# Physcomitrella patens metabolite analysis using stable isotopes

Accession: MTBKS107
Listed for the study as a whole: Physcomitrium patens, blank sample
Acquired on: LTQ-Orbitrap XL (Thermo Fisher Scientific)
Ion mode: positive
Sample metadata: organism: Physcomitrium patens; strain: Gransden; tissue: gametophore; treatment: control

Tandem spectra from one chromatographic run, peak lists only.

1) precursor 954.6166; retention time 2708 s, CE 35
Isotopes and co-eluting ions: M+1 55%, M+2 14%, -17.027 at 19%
289.3504 [10%], 336.2439 [13%], 371.0138 [8%], 421.3281 [20%], 490.2545 [7%], 547.4474 [12%], 550.3429 [21%], 553.2278 [13%], 565.2918 [24%], 587.6893 [7%], 595.3391 [17%], 613.4684 [68%], 614.3155 [100%], 628.7233 [15%], 638.2635 [8%], 645.9818 [17%], 659.3276 [14%], 660.7853 [15%], 699.4550 [9%], 758.5540 [15%], 797.3204 [9%], 801.5035 [11%], 821.3174 [9%], 839.5721 [13%], 869.8466 [19%], 871.8914 [8%], 885.4443 [15%], 936.6965 [57%]

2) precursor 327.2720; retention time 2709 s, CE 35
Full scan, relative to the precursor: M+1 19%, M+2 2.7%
111.1050 [2%], 129.0964 [3%], 143.0111 [2%], 155.1238 [3%], 213.2426 [4%], 215.2087 [2%], 227.2675 [3%], 249.1479 [7%], 281.1239 [2%], 291.2180 [4%], 296.3146 [3%], 299.2923 [2%], 309.2023 [100%]

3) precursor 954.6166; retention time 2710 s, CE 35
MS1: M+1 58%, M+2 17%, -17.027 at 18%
325.2118 [34%], 429.3198 [16%], 466.1862 [22%], 521.4912 [27%], 568.6395 [17%], 595.4031 [6%], 596.5026 [44%], 599.6039 [14%], 613.5937 [100%], 614.4622 [77%], 660.4810 [63%], 673.7477 [10%], 698.3387 [6%], 699.7521 [61%], 711.4275 [17%], 721.3437 [11%], 761.3702 [7%], 783.4193 [6%], 792.5250 [14%], 827.6796 [26%], 841.3198 [12%], 843.5841 [16%], 905.4905 [7%], 911.2368 [21%], 919.4407 [18%], 936.5068 [32%], 937.6355 [34%], 939.1329 [7%]

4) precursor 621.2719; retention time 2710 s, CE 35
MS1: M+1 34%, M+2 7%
529.2059 [3%], 533.3010 [4%], 561.2897 [100%], 562.3188 [10%], 589.2840 [9%], 593.2692 [27%], 594.4515 [3%], 603.2123 [5%]

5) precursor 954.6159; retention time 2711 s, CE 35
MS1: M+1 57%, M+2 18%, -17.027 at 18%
335.3517 [5%], 521.4651 [3%], 539.5163 [3%], 595.4562 [16%], 613.4446 [100%], 757.3399 [6%], 935.9926 [2%]

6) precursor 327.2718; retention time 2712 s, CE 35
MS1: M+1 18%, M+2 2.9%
129.1325 [5%], 143.1382 [3%], 169.0877 [3%], 213.2274 [7%], 227.2053 [5%], 249.2922 [7%], 291.3211 [5%], 296.2769 [6%], 309.2039 [100%]

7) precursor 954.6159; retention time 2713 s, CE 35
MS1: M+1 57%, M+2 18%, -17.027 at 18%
370.0912 [9%], 433.3369 [14%], 461.2825 [7%], 471.2311 [16%], 472.1584 [12%], 491.2825 [16%], 539.2034 [10%], 543.4990 [9%], 577.3232 [6%], 595.5180 [12%], 596.7924 [8%], 610.2827 [6%], 613.4057 [100%], 614.5593 [20%], 659.3846 [13%], 667.7086 [10%], 697.1265 [11%], 699.5218 [9%], 757.7547 [4%], 758.3996 [12%], 769.5004 [14%], 781.4385 [8%], 893.8770 [11%], 897.6617 [7%], 904.2134 [5%], 935.3504 [10%], 937.0300 [37%], 937.9255 [16%]

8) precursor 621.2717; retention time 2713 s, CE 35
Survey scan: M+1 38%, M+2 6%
529.2942 [3%], 533.3151 [5%], 561.2665 [100%], 562.3151 [11%], 589.3225 [9%], 593.3630 [27%], 594.4221 [4%], 603.2905 [7%]

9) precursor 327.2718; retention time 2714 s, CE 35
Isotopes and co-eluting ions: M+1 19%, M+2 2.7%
95.0797 [2%], 97.1161 [2%], 129.1327 [5%], 143.1375 [4%], 155.1519 [2%], 213.0708 [6%], 215.1205 [2%], 227.2625 [6%], 249.2592 [8%], 250.3159 [2%], 281.1437 [4%], 291.1292 [5%], 296.1930 [37%], 297.2301 [3%], 307.1407 [3%], 309.1429 [100%], 310.2318 [19%]

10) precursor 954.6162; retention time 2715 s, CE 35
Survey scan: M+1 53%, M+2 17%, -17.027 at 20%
272.9165 [7%], 275.2195 [5%], 335.2744 [19%], 380.4377 [6%], 436.4265 [11%], 453.1362 [5%], 567.2844 [11%], 585.4292 [11%], 595.2668 [17%], 613.4460 [100%], 630.2192 [8%], 659.2299 [29%], 697.3648 [8%], 698.4844 [8%], 699.7242 [23%], 719.0319 [13%], 727.2830 [7%], 743.3570 [9%], 755.3284 [8%], 756.7350 [17%], 771.7115 [5%], 792.1373 [14%], 838.0804 [21%], 917.8524 [11%], 922.4117 [8%], 933.6533 [12%], 935.8560 [41%], 936.5353 [37%]

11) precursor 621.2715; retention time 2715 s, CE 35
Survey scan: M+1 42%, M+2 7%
529.0833 [2%], 533.3475 [6%], 561.2986 [100%], 562.3272 [10%], 589.3012 [10%], 593.2833 [28%], 594.3828 [3%], 603.3810 [5%]

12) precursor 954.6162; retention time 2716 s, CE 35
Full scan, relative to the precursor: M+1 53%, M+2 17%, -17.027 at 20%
333.1907 [14%], 344.1391 [10%], 351.9732 [10%], 354.9093 [14%], 355.7113 [16%], 463.3201 [6%], 465.5424 [9%], 483.4661 [8%], 504.5853 [15%], 529.0635 [9%], 544.3436 [14%], 595.9973 [28%], 608.8775 [17%], 613.4827 [96%], 614.5895 [100%], 660.3440 [35%], 668.6167 [43%], 677.3132 [18%], 684.4113 [11%], 698.7542 [7%], 758.2917 [24%], 793.0014 [16%], 847.7705 [23%], 857.2597 [19%], 897.5150 [10%], 910.7004 [12%], 936.5283 [7%], 937.9631 [62%]

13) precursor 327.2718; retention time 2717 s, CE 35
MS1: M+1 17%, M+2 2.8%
129.1257 [5%], 141.0862 [2%], 143.1713 [5%], 157.1904 [3%], 169.1314 [3%], 213.0898 [7%], 227.0782 [7%], 249.0780 [9%], 280.9901 [3%], 291.1821 [5%], 296.1698 [34%], 307.2335 [2%], 309.2326 [100%], 310.2023 [19%]

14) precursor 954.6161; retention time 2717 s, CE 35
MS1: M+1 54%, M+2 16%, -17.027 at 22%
335.1110 [4%], 341.6969 [7%], 406.3998 [5%], 434.3115 [4%], 455.7349 [8%], 491.6956 [5%], 497.5605 [6%], 543.6187 [10%], 567.6013 [9%], 584.2047 [9%], 595.4166 [7%], 597.2839 [4%], 601.5506 [8%], 613.5334 [100%], 621.3034 [4%], 629.0709 [7%], 659.1998 [9%], 683.3809 [6%], 684.9185 [5%], 697.5734 [15%], 737.3962 [4%], 739.0869 [6%], 756.9352 [7%], 795.2477 [7%], 856.6163 [5%], 886.3964 [9%], 935.8427 [81%], 936.5916 [20%]

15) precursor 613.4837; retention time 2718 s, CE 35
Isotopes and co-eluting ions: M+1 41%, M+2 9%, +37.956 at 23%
199.1602 [3%], 313.1566 [3%], 333.3336 [6%], 335.3351 [8%], 337.3044 [7%], 351.3056 [5%], 355.3686 [5%], 379.2205 [3%], 381.4150 [5%], 387.2501 [3%], 439.2546 [3%], 449.4932 [5%], 471.3702 [3%], 475.4233 [5%], 487.4841 [3%], 489.4597 [9%], 503.5052 [18%], 511.4684 [3%], 517.4694 [6%], 521.4106 [26%], 529.5284 [5%], 531.4225 [8%], 539.4948 [24%], 543.4509 [7%], 557.5288 [9%], 567.3029 [5%], 577.2801 [6%], 595.4795 [100%]

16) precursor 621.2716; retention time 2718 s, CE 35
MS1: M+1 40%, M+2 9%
529.3185 [3%], 533.3740 [6%], 561.2957 [100%], 562.3626 [11%], 589.2070 [9%], 593.2843 [28%], 594.3885 [4%], 603.2834 [4%]

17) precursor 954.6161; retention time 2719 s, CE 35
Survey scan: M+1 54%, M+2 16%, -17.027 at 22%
292.1766 [13%], 311.2717 [20%], 334.8392 [26%], 357.2935 [14%], 371.3925 [10%], 419.2283 [12%], 431.1898 [11%], 457.4053 [15%], 459.2653 [11%], 495.3743 [20%], 507.6624 [14%], 518.5380 [25%], 532.2883 [22%], 537.5741 [43%], 551.1526 [15%], 613.4891 [100%], 614.4186 [50%], 660.3091 [25%], 669.4543 [27%], 711.7623 [25%], 740.1188 [26%], 783.8246 [24%], 810.3297 [12%], 887.4350 [15%], 918.4811 [25%], 919.9102 [50%], 937.1750 [26%], 938.9033 [13%]

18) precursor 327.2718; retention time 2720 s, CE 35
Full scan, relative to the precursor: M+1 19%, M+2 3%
97.0960 [2%], 111.0683 [3%], 129.1144 [4%], 143.0932 [4%], 155.1307 [4%], 157.1454 [2%], 169.1102 [2%], 171.1315 [2%], 199.2374 [2%], 213.0688 [6%], 227.0335 [5%], 247.2531 [2%], 249.1730 [9%], 281.1105 [3%], 291.2224 [3%], 296.2354 [23%], 309.1627 [100%], 310.1899 [20%]

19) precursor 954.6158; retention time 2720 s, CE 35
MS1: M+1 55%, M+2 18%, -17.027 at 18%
434.3088 [10%], 451.3011 [8%], 497.7491 [12%], 503.2125 [23%], 521.5886 [26%], 551.3143 [9%], 595.4247 [9%], 606.1319 [17%], 613.4627 [50%], 619.5255 [8%], 625.9565 [10%], 643.6793 [14%], 650.0247 [11%], 659.4689 [39%], 667.0845 [24%], 697.8256 [7%], 699.3789 [11%], 717.4903 [10%], 785.4092 [22%], 789.4442 [20%], 851.6800 [8%], 858.8169 [16%], 883.4518 [10%], 926.8588 [16%], 934.0375 [10%], 935.6157 [100%], 936.7647 [56%], 937.7141 [11%]

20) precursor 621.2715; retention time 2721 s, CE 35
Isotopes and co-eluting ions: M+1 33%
487.3441 [2%], 529.2799 [3%], 533.3255 [6%], 561.2927 [100%], 562.4073 [10%], 589.2382 [11%], 593.3677 [27%], 594.3854 [3%], 603.4222 [2%]

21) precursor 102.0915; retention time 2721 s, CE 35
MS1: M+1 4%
60.1069 [100%], 74.1676 [8%], 81.5233 [64%], 84.2752 [2%], 90.4184 [16%]

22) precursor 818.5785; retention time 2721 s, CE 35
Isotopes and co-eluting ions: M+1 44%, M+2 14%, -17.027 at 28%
238.9094 [31%], 329.2733 [16%], 335.1985 [56%], 349.1631 [14%], 358.7172 [20%], 368.4534 [16%], 377.7265 [30%], 409.3315 [39%], 418.3639 [14%], 475.0920 [15%], 490.4200 [18%], 492.0945 [76%], 499.2392 [31%], 547.8027 [41%], 563.2615 [61%], 621.4758 [36%], 634.0843 [28%], 639.5151 [85%], 654.0831 [19%], 656.1097 [13%], 660.6129 [39%], 671.8371 [13%], 737.2209 [51%], 750.5731 [14%], 758.9459 [15%], 782.2719 [17%], 799.2811 [18%], 800.7011 [100%]

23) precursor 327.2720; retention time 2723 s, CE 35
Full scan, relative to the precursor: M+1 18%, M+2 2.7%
111.0816 [2%], 129.1133 [4%], 143.1605 [4%], 155.2021 [3%], 169.0907 [2%], 211.1440 [2%], 213.0987 [6%], 227.2346 [4%], 249.2080 [9%], 281.2602 [4%], 291.3076 [3%], 296.1723 [26%], 297.0492 [3%], 307.1464 [3%], 309.1223 [100%], 310.1915 [16%]

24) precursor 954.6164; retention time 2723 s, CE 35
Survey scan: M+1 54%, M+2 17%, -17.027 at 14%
317.9164 [11%], 333.0673 [24%], 419.3304 [9%], 447.2688 [28%], 451.7097 [22%], 499.4586 [13%], 539.0554 [13%], 611.0775 [15%], 613.4887 [88%], 617.5786 [10%], 659.1030 [70%], 659.7337 [68%], 667.0687 [15%], 675.2289 [36%], 707.4481 [15%], 734.2309 [12%], 743.6310 [31%], 757.0517 [16%], 757.6741 [34%], 796.4666 [30%], 812.3267 [14%], 854.5112 [19%], 879.8836 [15%], 908.2022 [23%], 910.5632 [10%], 918.3755 [16%], 935.8867 [100%], 936.7470 [53%]

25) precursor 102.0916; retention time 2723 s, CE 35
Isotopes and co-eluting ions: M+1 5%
60.1201 [100%], 74.0957 [11%], 81.6470 [79%], 89.8279 [7%], 90.4845 [18%]

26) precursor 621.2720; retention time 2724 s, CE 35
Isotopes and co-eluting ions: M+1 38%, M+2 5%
533.3818 [5%], 561.3179 [100%], 562.3503 [9%], 589.2926 [9%], 593.2834 [26%], 594.3643 [4%]

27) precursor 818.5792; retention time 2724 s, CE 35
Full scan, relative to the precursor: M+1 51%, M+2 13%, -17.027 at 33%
279.0295 [14%], 285.6839 [23%], 303.0046 [5%], 335.1271 [28%], 388.8975 [16%], 435.3507 [34%], 471.1887 [21%], 490.9709 [17%], 523.3207 [14%], 547.3667 [8%], 551.4015 [11%], 559.4716 [29%], 561.7722 [14%], 563.5727 [16%], 571.4525 [14%], 595.9910 [10%], 612.4182 [22%], 621.4500 [33%], 639.2556 [100%], 639.9703 [34%], 657.3460 [9%], 659.4907 [57%], 698.3508 [36%], 705.4225 [20%], 773.1215 [21%], 783.3841 [25%], 800.0237 [22%], 801.2225 [22%]

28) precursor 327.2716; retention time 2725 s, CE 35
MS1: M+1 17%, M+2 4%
109.1189 [2%], 111.1137 [3%], 129.0413 [5%], 143.0529 [4%], 155.1449 [3%], 156.8414 [2%], 169.1618 [2%], 199.1382 [3%], 213.0775 [7%], 227.2714 [5%], 249.2135 [7%], 281.1385 [3%], 291.2685 [4%], 296.2294 [30%], 297.2217 [2%], 307.1400 [2%], 309.1735 [100%], 310.1823 [15%]

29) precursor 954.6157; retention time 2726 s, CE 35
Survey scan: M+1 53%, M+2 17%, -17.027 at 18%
324.9242 [18%], 335.4109 [20%], 338.8755 [11%], 346.6779 [27%], 377.4165 [31%], 431.3625 [13%], 501.3873 [18%], 515.6274 [10%], 556.2916 [12%], 594.6906 [18%], 597.0987 [21%], 613.4814 [100%], 626.3358 [13%], 659.6456 [27%], 660.7491 [56%], 665.4153 [34%], 675.6069 [10%], 698.5308 [21%], 721.7022 [11%], 728.5767 [11%], 775.3262 [11%], 800.6589 [30%], 807.5167 [15%], 918.4116 [11%], 935.4293 [35%], 936.5148 [97%], 937.9480 [18%], 938.9101 [15%]

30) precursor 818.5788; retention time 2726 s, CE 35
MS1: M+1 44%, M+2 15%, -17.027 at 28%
283.2277 [14%], 337.2955 [27%], 424.6663 [13%], 467.7228 [19%], 470.2307 [29%], 487.3078 [13%], 537.4036 [19%], 563.0366 [28%], 573.8478 [19%], 591.5081 [20%], 621.4277 [26%], 639.1371 [100%], 639.8153 [28%], 645.4079 [20%], 650.1548 [38%], 654.4609 [19%], 656.1688 [21%], 659.6890 [26%], 677.7635 [13%], 723.5947 [29%], 737.1263 [59%], 744.7690 [13%], 758.7351 [17%], 764.5489 [25%], 769.6243 [20%], 783.1025 [47%], 800.8328 [25%], 802.0015 [14%]
